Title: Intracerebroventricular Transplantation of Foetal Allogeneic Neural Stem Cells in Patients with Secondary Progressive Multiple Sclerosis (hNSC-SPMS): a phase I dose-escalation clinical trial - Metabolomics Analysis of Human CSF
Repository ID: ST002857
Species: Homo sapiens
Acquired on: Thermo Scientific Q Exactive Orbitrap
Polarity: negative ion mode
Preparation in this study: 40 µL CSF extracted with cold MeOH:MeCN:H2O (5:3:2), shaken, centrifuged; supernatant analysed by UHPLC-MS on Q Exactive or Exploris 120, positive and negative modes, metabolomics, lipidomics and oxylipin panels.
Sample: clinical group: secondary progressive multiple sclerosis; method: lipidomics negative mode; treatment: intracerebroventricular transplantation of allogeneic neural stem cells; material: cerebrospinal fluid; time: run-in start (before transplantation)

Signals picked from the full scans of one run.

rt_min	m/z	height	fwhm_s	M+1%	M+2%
4.75	238.145	8.9e3	13	-	-
4.75	184.134	6.8e3	10	-	-
4.75	142.943	6.5e3	3	-	-
4.76	156.980	1.7e4	12	-	-
4.76	314.969	8.3e3	8	-	-
4.77	240.161	9.2e3	8	-	-
4.77	196.901	1.1e4	12	-	-
4.77	448.083	9.4e3	9	-	-
4.77	747.137	9.1e3	14	-	-
4.77	175.097	8.3e3	3	-	-
4.77	427.019	8.0e3	8	-	-
4.77	310.178	7.3e3	2	-	-
4.77	331.959	6.8e3	5	-	-
4.77	270.135	6.3e3	2	-	-
4.78	449.062	1.1e4	3	-	-
4.78	238.120	7.3e3	5	-	-
4.78	158.126	6.1e3	2	-	-
4.79	345.016	1.4e4	12	-	-
4.79	300.044	1.3e4	26	-	-
4.79	433.121	8.8e3	9	-	-
4.79	286.203	8.7e3	9	-	-
4.79	227.029	8.1e3	6	-	-
4.79	327.193	7.5e3	9	-	-
4.79	210.066	7.4e3	4	-	-
4.79	198.897	6.0e3	2	-	-
4.79	240.135	5.8e3	3	-	-
4.79	247.018	1.9e4	11	-	-
4.79	276.875	1.2e4	5	-	-
4.79	582.105	1.1e4	12	-	-
4.79	434.949	1.0e4	13	-	-
4.79	247.054	6.9e3	4	-	-
4.80	522.084	7.4e4	8	-	-
4.80	328.985	3.0e4	11	-	-
4.80	596.102	1.4e4	14	-	-
4.80	449.098	1.3e4	13	-	-
4.80	655.123	8.0e3	6	-	-
4.80	175.133	6.7e3	5	-	-
4.80	196.134	6.1e3	4	-	-
4.81	524.081	1.8e4	8	-	-
4.81	130.086	7.3e3	8	-	-
